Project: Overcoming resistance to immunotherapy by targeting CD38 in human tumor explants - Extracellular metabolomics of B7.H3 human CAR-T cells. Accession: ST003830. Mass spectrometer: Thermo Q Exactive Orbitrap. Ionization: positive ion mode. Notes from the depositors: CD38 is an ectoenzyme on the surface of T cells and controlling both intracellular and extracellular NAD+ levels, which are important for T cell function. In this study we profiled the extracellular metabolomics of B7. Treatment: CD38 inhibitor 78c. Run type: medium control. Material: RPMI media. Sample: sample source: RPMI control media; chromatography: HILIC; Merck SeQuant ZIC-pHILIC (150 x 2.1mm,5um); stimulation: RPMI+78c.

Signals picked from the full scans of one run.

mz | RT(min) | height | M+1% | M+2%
175.058 | 14.13 | 3.4e6 | - | -
145.109 | 14.13 | 2.9e6 | - | -
175.179 | 14.13 | 1.8e6 | - | -
175.161 | 14.15 | 4.6e5 | - | -
111.055 | 14.15 | 4.5e5 | - | -
893.545 | 14.17 | 5.8e5 | - | -
114.055 | 14.17 | 5.0e5 | - | -
104.107 | 14.17 | 4.8e5 | - | -
741.417 | 14.17 | 3.9e5 | - | -
368.196 | 14.17 | 3.9e5 | - | -
184.124 | 14.19 | 7.7e5 | - | -
213.075 | 14.19 | 6.9e5 | - | -
387.187 | 14.19 | 4.2e5 | - | -
112.087 | 14.21 | 2.8e6 | - | -
175.147 | 14.21 | 1.1e6 | - | -
371.200 | 14.21 | 5.0e5 | - | -
174.088 | 14.21 | 3.5e5 | - | -
212.151 | 14.23 | 9.2e5 | - | -
393.195 | 14.29 | 9.0e5 | - | -
175.183 | 14.29 | 7.0e5 | - | -
219.083 | 14.30 | 1.7e6 | - | -
253.097 | 14.42 | 4.3e5 | - | -
89.071 | 14.46 | 1.3e6 | - | -
70.065 | 14.46 | 7.7e5 | - | -
144.113 | 14.48 | 5.8e5 | - | -
190.132 | 14.48 | 3.6e5 | - | -
149.071 | 14.50 | 4.4e5 | - | -
130.159 | 14.54 | 2.4e6 | - | -
104.071 | 14.54 | 1.6e6 | - | -
124.087 | 14.54 | 8.5e5 | - | -
147.077 | 14.58 | 1.3e6 | - | -
235.093 | 14.62 | 9.2e5 | 9 | -
187.225 | 14.62 | 7.7e5 | - | -
147.077 | 14.66 | 2.9e6 | - | -
250.140 | 14.73 | 5.7e5 | - | -
228.196 | 14.77 | 9.5e5 | 19 | -
146.081 | 14.83 | 2.6e6 | 9 | 6
123.040 | 14.83 | 2.2e6 | - | -
104.071 | 14.85 | 2.7e6 | - | -
83.060 | 14.85 | 2.1e6 | - | -
88.076 | 14.85 | 1.4e6 | - | -
110.071 | 14.85 | 4.5e5 | - | -
171.149 | 14.85 | 3.6e5 | - | -
175.113 | 15.03 | 5.6e5 | - | -
156.077 | 15.15 | 3.6e6 | - | -
337.172 | 15.22 | 1.2e6 | 12 | -
130.159 | 15.30 | 2.7e6 | - | -
119.082 | 15.32 | 1.7e6 | - | -
257.933 | 15.42 | 8.8e5 | - | -
190.108 | 15.50 | 9.1e5 | - | -
284.197 | 15.50 | 4.3e5 | - | -
133.105 | 15.52 | 5.6e5 | - | -
119.090 | 15.58 | 3.7e5 | - | -
187.144 | 15.60 | 3.5e5 | - | -
109.101 | 15.78 | 5.2e5 | - | -
236.124 | 15.82 | 4.9e5 | - | -
116.082 | 15.93 | 3.9e5 | - | -
171.113 | 15.95 | 3.5e6 | - | -
74.097 | 15.95 | 9.4e5 | - | -
194.118 | 15.95 | 6.4e5 | - | -
202.181 | 15.95 | 5.9e5 | - | -
172.133 | 15.97 | 2.9e6 | 11 | -
155.107 | 15.97 | 4.1e5 | - | -
367.183 | 16.01 | 1.7e6 | 16 | -
120.066 | 16.01 | 5.4e5 | - | -
158.154 | 16.03 | 6.3e5 | - | -
114.092 | 16.07 | 2.1e6 | - | -
152.048 | 16.07 | 7.7e5 | - | -
168.139 | 16.07 | 6.1e5 | - | -
128.107 | 16.07 | 4.5e5 | - | -
130.050 | 16.09 | 2.4e6 | - | -
309.129 | 16.09 | 6.6e5 | - | -
151.601 | 16.15 | 1.7e6 | - | -
144.982 | 16.31 | 5.6e5 | - | -
176.103 | 16.37 | 5.7e5 | - | -
292.142 | 16.55 | 7.8e5 | - | -
194.085 | 16.80 | 4.8e5 | - | -
163.072 | 16.86 | 1.9e6 | 7 | -
309.129 | 16.86 | 4.3e5 | - | -
290.124 | 16.98 | 2.2e6 | 14 | -
239.139 | 17.00 | 1.5e6 | - | -
214.091 | 17.00 | 5.8e5 | - | -
272.113 | 17.14 | 4.9e5 | - | -
194.118 | 17.20 | 4.0e5 | - | -
300.645 | 17.24 | 1.4e6 | 22 | -
105.066 | 17.24 | 5.6e5 | - | -
143.040 | 17.26 | 9.7e5 | - | -
135.077 | 17.30 | 7.9e5 | - | -
544.247 | 17.36 | 9.1e5 | - | -
600.284 | 17.36 | 4.3e5 | - | -
263.146 | 17.38 | 3.1e6 | 9 | -
148.061 | 17.38 | 4.3e5 | - | -
526.237 | 17.40 | 1.3e6 | 23 | -
112.087 | 17.42 | 1.3e6 | - | -
194.115 | 17.44 | 1.5e6 | - | -
234.077 | 17.44 | 1.5e6 | - | -
130.958 | 17.44 | 1.3e6 | - | -
144.928 | 17.44 | 8.9e5 | - | -
140.972 | 17.44 | 5.9e5 | - | -
180.964 | 17.44 | 5.0e5 | - | -
226.937 | 17.46 | 3.7e5 | - | -
186.944 | 17.48 | 3.7e5 | - | -
128.946 | 17.51 | 1.3e6 | - | -
582.274 | 17.53 | 2.3e6 | 27 | -
168.938 | 17.53 | 4.1e5 | - | -
128.992 | 17.55 | 1.9e6 | - | -
128.944 | 17.55 | 1.2e6 | - | -
357.909 | 17.57 | 4.1e5 | - | -
234.929 | 17.59 | 8.5e5 | - | -
128.994 | 17.61 | 1.7e6 | - | -
169.950 | 17.61 | 1.2e6 | - | -
128.964 | 17.61 | 9.8e5 | - | -
937.776 | 17.61 | 8.8e5 | - | -
603.820 | 17.61 | 8.7e5 | - | -
128.942 | 17.61 | 8.7e5 | - | -
168.954 | 17.61 | 6.3e5 | - | -
132.077 | 17.61 | 5.3e5 | - | -
815.748 | 17.61 | 5.1e5 | - | -
128.916 | 17.63 | 1.7e6 | - | -
234.930 | 17.63 | 1.4e6 | - | -
717.833 | 17.63 | 8.3e5 | - | -
823.797 | 17.63 | 7.3e5 | - | -
959.756 | 17.63 | 4.9e5 | - | -
886.766 | 17.65 | 1.2e6 | - | -
358.918 | 17.65 | 1.0e6 | - | -
866.725 | 17.65 | 9.3e5 | - | -
761.796 | 17.65 | 7.5e5 | - | -
317.916 | 17.65 | 6.7e5 | - | -
835.757 | 17.65 | 5.9e5 | - | -
504.850 | 17.65 | 4.9e5 | - | -
896.286 | 17.65 | 4.3e5 | - | -
550.871 | 17.65 | 4.2e5 | - | -
70.754 | 17.65 | 3.5e5 | - | -
464.859 | 17.67 | 1.5e6 | - | -
699.796 | 17.67 | 9.9e5 | 69 | -
870.703 | 17.67 | 8.7e5 | - | -
340.865 | 17.67 | 8.0e5 | - | -
594.805 | 17.67 | 7.9e5 | - | -
888.741 | 17.67 | 7.0e5 | - | -
465.887 | 17.67 | 6.9e5 | - | -
274.890 | 17.67 | 5.6e5 | - | -
765.742 | 17.67 | 5.0e5 | - | -
186.957 | 17.67 | 5.0e5 | - | -
332.869 | 17.67 | 4.8e5 | - | -
926.786 | 17.67 | 4.7e5 | - | -
292.877 | 17.67 | 4.4e5 | - | -
686.331 | 17.67 | 4.2e5 | - | -
969.780 | 17.67 | 3.4e5 | - | -
128.961 | 17.69 | 1.8e6 | - | -
917.767 | 17.69 | 1.2e6 | - | -
128.963 | 17.69 | 1.0e6 | - | -
510.852 | 17.69 | 6.1e5 | - | -
104.071 | 17.69 | 4.1e5 | - | -
784.738 | 17.69 | 4.0e5 | - | -
846.748 | 17.69 | 3.6e5 | - | -
75.201 | 17.69 | 3.5e5 | - | -
242.284 | 17.70 | 2.3e6 | 20 | -
707.812 | 17.70 | 2.0e6 | - | -
274.895 | 17.70 | 1.8e6 | - | -
128.914 | 17.70 | 1.8e6 | - | -
643.839 | 17.70 | 1.1e6 | - | -
601.848 | 17.70 | 8.6e5 | - | -
169.980 | 17.70 | 8.5e5 | - | -
946.793 | 17.70 | 7.9e5 | - | -
848.720 | 17.70 | 6.5e5 | - | -
292.921 | 17.70 | 6.2e5 | - | -
168.939 | 17.70 | 5.9e5 | - | -
708.313 | 17.70 | 5.7e5 | - | -
297.922 | 17.70 | 5.1e5 | - | -
827.743 | 17.70 | 4.5e5 | - | -
837.724 | 17.70 | 4.2e5 | - | -
833.786 | 17.72 | 1.8e6 | - | -
769.812 | 17.72 | 1.7e6 | - | -
864.785 | 17.72 | 1.7e6 | - | -
853.794 | 17.72 | 1.7e6 | - | -
234.905 | 17.72 | 1.6e6 | - | -
718.803 | 17.72 | 1.6e6 | - | -
727.821 | 17.72 | 1.5e6 | - | -
895.786 | 17.72 | 1.4e6 | - | -
623.829 | 17.72 | 1.4e6 | - | -
771.785 | 17.72 | 1.3e6 | - | -
274.936 | 17.72 | 1.3e6 | - | -
634.820 | 17.72 | 1.2e6 | - | -
739.815 | 17.72 | 1.1e6 | - | -
605.793 | 17.72 | 1.0e6 | - | -
656.802 | 17.72 | 9.8e5 | - | -
740.785 | 17.72 | 9.7e5 | - | -
801.815 | 17.72 | 9.6e5 | - | -
340.860 | 17.72 | 9.6e5 | - | -
645.811 | 17.72 | 8.9e5 | - | -
625.787 | 17.72 | 8.8e5 | - | -
637.796 | 17.72 | 8.2e5 | - | -
793.766 | 17.72 | 7.7e5 | - | -
897.757 | 17.72 | 7.6e5 | - | -
762.765 | 17.72 | 6.3e5 | - | -
435.856 | 17.72 | 5.9e5 | - | -
528.888 | 17.72 | 5.5e5 | - | -
834.287 | 17.72 | 5.2e5 | - | -
941.721 | 17.72 | 4.3e5 | - | -
528.856 | 17.72 | 4.2e5 | - | -
253.932 | 17.72 | 3.6e5 | - | -
695.851 | 17.72 | 3.5e5 | - | -
742.758 | 17.74 | 2.7e6 | - | -
928.759 | 17.74 | 2.3e6 | 28 | -
665.821 | 17.74 | 1.7e6 | - | -
687.803 | 17.74 | 1.6e6 | - | -
855.766 | 17.74 | 1.5e6 | - | -
954.685 | 17.74 | 1.5e6 | - | -
802.785 | 17.74 | 1.4e6 | - | -
813.776 | 17.74 | 1.4e6 | - | -
932.704 | 17.74 | 1.3e6 | - | -
729.794 | 17.74 | 1.1e6 | - | -
948.766 | 17.74 | 9.5e5 | - | -
404.887 | 17.74 | 9.5e5 | - | -
950.739 | 17.74 | 9.3e5 | - | -
990.757 | 17.74 | 9.3e5 | - | -
638.797 | 17.74 | 8.4e5 | - | -
824.766 | 17.74 | 7.3e5 | - | -
519.839 | 17.74 | 7.1e5 | - | -
939.748 | 17.74 | 6.2e5 | - | -
718.833 | 17.74 | 5.9e5 | - | -
104.008 | 17.74 | 5.4e5 | - | -
466.888 | 17.74 | 4.8e5 | - | -
72.758 | 17.74 | 3.7e5 | - | -
360.897 | 17.74 | 3.5e5 | - | -
907.277 | 17.74 | 3.5e5 | - | -
105.042 | 17.76 | 3.6e6 | - | -
844.775 | 17.76 | 2.9e6 | - | -
780.803 | 17.76 | 2.2e6 | 19 | -
610.865 | 17.76 | 2.1e6 | - | -
112.087 | 17.76 | 1.6e6 | - | -
102.974 | 17.76 | 1.2e6 | - | -
541.820 | 17.76 | 1.1e6 | - | -
758.821 | 17.76 | 9.7e5 | - | -
709.783 | 17.76 | 7.2e5 | - | -
572.806 | 17.76 | 6.8e5 | - | -
823.296 | 17.76 | 6.2e5 | - | -
739.314 | 17.76 | 6.0e5 | - | -
583.811 | 17.76 | 5.8e5 | - | -
142.967 | 17.76 | 4.6e5 | - | -
976.667 | 17.76 | 4.4e5 | - | -
889.747 | 17.76 | 4.3e5 | - | -
209.973 | 17.76 | 4.3e5 | - | -
919.739 | 17.76 | 4.1e5 | - | -
979.766 | 17.76 | 3.8e5 | - | -
423.881 | 17.76 | 3.7e5 | - | -
694.848 | 17.78 | 3.0e6 | - | -
811.804 | 17.78 | 2.0e6 | - | -
749.802 | 17.78 | 1.5e6 | - | -
875.776 | 17.78 | 1.4e6 | - | -
633.851 | 17.78 | 8.2e5 | - | -
812.305 | 17.78 | 8.0e5 | - | -
667.793 | 17.78 | 7.9e5 | - | -
751.774 | 17.78 | 7.6e5 | - | -
770.313 | 17.78 | 7.3e5 | - | -
527.888 | 17.78 | 6.0e5 | - | -
711.756 | 17.78 | 5.5e5 | - | -
822.743 | 17.78 | 5.4e5 | - | -
781.305 | 17.78 | 5.4e5 | - | -
750.305 | 17.78 | 5.2e5 | - | -
877.748 | 17.78 | 4.6e5 | - | -
477.847 | 17.78 | 4.5e5 | - | -
761.294 | 17.78 | 4.4e5 | - | -
413.266 | 17.78 | 4.0e5 | - | -
466.857 | 17.78 | 3.8e5 | - | -
446.879 | 17.78 | 3.8e5 | - | -
791.794 | 17.80 | 1.9e6 | 16 | -
866.758 | 17.80 | 1.0e6 | - | -
550.838 | 17.80 | 9.8e5 | - | -
910.723 | 17.80 | 9.6e5 | - | -
561.829 | 17.80 | 7.8e5 | - | -
678.771 | 17.80 | 7.6e5 | - | -
170.950 | 17.80 | 7.4e5 | - | -
674.838 | 17.80 | 7.1e5 | - | -
128.970 | 17.80 | 7.0e5 | - | -
539.848 | 17.80 | 6.8e5 | - | -
128.939 | 17.80 | 6.7e5 | - | -
442.901 | 17.80 | 6.5e5 | - | -
656.833 | 17.80 | 5.6e5 | - | -
803.285 | 17.80 | 5.3e5 | - | -
802.817 | 17.80 | 4.5e5 | - | -
826.740 | 17.82 | 3.1e6 | - | -
968.777 | 17.82 | 2.4e6 | - | -
778.830 | 17.82 | 1.8e6 | - | -
128.993 | 17.82 | 1.7e6 | - | -
274.926 | 17.82 | 1.6e6 | - | -
234.929 | 17.82 | 1.5e6 | - | -
685.829 | 17.82 | 1.5e6 | - | -
696.821 | 17.82 | 1.5e6 | - | -
581.839 | 17.82 | 1.3e6 | - | -
612.838 | 17.82 | 1.1e6 | - | -
499.829 | 17.82 | 9.9e5 | - | -
842.802 | 17.82 | 9.9e5 | - | -
526.832 | 17.82 | 9.0e5 | - | -
466.843 | 17.82 | 7.6e5 | - | -
248.931 | 17.82 | 6.7e5 | - | -
594.834 | 17.82 | 6.0e5 | - | -
359.896 | 17.82 | 5.3e5 | - | -
865.286 | 17.82 | 5.1e5 | - | -
824.800 | 17.82 | 4.5e5 | - | -
731.754 | 17.82 | 4.3e5 | - | -
728.322 | 17.82 | 4.1e5 | - | -
275.032 | 17.82 | 3.6e5 | - | -
77.643 | 17.82 | 3.5e5 | - | -
236.922 | 17.84 | 3.1e6 | - | -
106.972 | 17.84 | 1.0e6 | - | -
320.904 | 17.84 | 6.2e5 | - | -
792.296 | 17.84 | 5.3e5 | 58 | -
634.851 | 17.84 | 5.1e5 | - | -
235.013 | 17.84 | 4.1e5 | - | -
862.812 | 17.86 | 7.4e5 | - | -
358.881 | 17.86 | 3.4e5 | - | -
403.886 | 17.88 | 1.6e6 | - | -
407.189 | 17.88 | 4.4e5 | - | -
128.915 | 17.90 | 1.6e6 | - | -
234.930 | 17.91 | 1.2e6 | - | -
128.965 | 17.91 | 8.5e5 | - | -
132.077 | 17.93 | 4.1e5 | - | -
128.970 | 17.95 | 4.6e5 | - | -
212.033 | 17.97 | 6.0e5 | - | -
78.956 | 17.99 | 3.0e6 | - | -
652.767 | 17.99 | 8.0e5 | - | -
714.767 | 18.01 | 8.9e5 | - | -
820.732 | 18.01 | 4.3e5 | - | -
440.839 | 18.03 | 2.7e6 | - | -
586.822 | 18.03 | 1.6e6 | - | -
546.804 | 18.03 | 1.5e6 | - | -
674.748 | 18.03 | 1.2e6 | - | -
692.786 | 18.03 | 1.1e6 | - | -
630.785 | 18.03 | 1.1e6 | - | -
608.777 | 18.03 | 1.0e6 | - | -
648.822 | 18.03 | 8.9e5 | - | -
732.804 | 18.03 | 8.3e5 | - | -
838.767 | 18.03 | 6.9e5 | - | -
754.786 | 18.03 | 6.7e5 | - | -
798.749 | 18.03 | 6.5e5 | - | -
816.786 | 18.03 | 5.7e5 | - | -
736.749 | 18.03 | 4.9e5 | - | -
900.769 | 18.03 | 4.7e5 | - | -
140.972 | 18.03 | 4.6e5 | - | -
504.813 | 18.03 | 4.4e5 | - | -
252.896 | 18.03 | 4.2e5 | - | -
860.749 | 18.03 | 4.0e5 | - | -
180.964 | 18.03 | 3.8e5 | - | -
922.750 | 18.03 | 3.7e5 | - | -
758.730 | 18.03 | 3.6e5 | - | -
502.813 | 18.05 | 3.4e6 | - | -
418.857 | 18.05 | 3.3e6 | 5 | -
568.785 | 18.05 | 2.8e6 | - | -
524.822 | 18.05 | 1.6e6 | - | -
542.858 | 18.05 | 1.1e6 | - | -
608.803 | 18.05 | 1.1e6 | - | -
670.804 | 18.05 | 1.1e6 | - | -
564.840 | 18.05 | 1.1e6 | - | -
374.867 | 18.05 | 9.5e5 | - | -
780.711 | 18.05 | 3.5e5 | - | -
502.839 | 18.07 | 1.5e6 | - | -
480.857 | 18.07 | 1.4e6 | - | -
330.877 | 18.07 | 1.4e6 | - | -
436.841 | 18.07 | 8.7e5 | - | -
478.795 | 18.09 | 3.3e6 | - | -
224.913 | 18.09 | 2.9e6 | - | -
94.930 | 18.09 | 2.8e6 | - | -
268.902 | 18.09 | 2.2e6 | - | -
518.787 | 18.09 | 1.4e6 | - | -
584.759 | 18.09 | 1.3e6 | - | -
540.796 | 18.09 | 8.9e5 | - | -
646.759 | 18.09 | 7.7e5 | - | -
624.776 | 18.09 | 6.8e5 | - | -
730.742 | 18.09 | 5.7e5 | - | -
668.741 | 18.09 | 5.3e5 | - | -
624.750 | 18.09 | 5.3e5 | - | -
480.793 | 18.09 | 5.0e5 | - | -
690.723 | 18.09 | 4.2e5 | - | -
814.723 | 18.09 | 3.9e5 | - | -
456.813 | 18.11 | 1.5e6 | - | -
312.892 | 18.11 | 1.4e6 | - | -
558.832 | 18.11 | 7.9e5 | - | -
228.910 | 18.11 | 7.9e5 | - | -
562.777 | 18.11 | 7.3e5 | - | -
602.796 | 18.11 | 7.0e5 | - | -
686.777 | 18.11 | 6.6e5 | - | -
414.821 | 18.11 | 6.6e5 | - | -
708.760 | 18.11 | 4.8e5 | - | -
684.715 | 18.11 | 4.0e5 | - | -
770.759 | 18.11 | 3.7e5 | - | -
128.950 | 18.12 | 9.3e5 | - | -
534.762 | 18.12 | 7.9e5 | - | -
518.813 | 18.12 | 7.7e5 | - | -
240.886 | 18.12 | 6.0e5 | - | -
664.796 | 18.12 | 5.8e5 | - | -
748.776 | 18.12 | 4.4e5 | - | -
578.751 | 18.12 | 4.1e5 | - | -
496.767 | 18.12 | 3.7e5 | - | -
350.848 | 18.14 | 2.5e6 | - | -
428.797 | 18.14 | 2.2e6 | - | -
434.831 | 18.14 | 1.7e6 | - | -
496.831 | 18.14 | 1.0e6 | - | -
144.922 | 18.14 | 8.6e5 | - | -
600.733 | 18.14 | 8.4e5 | - | -
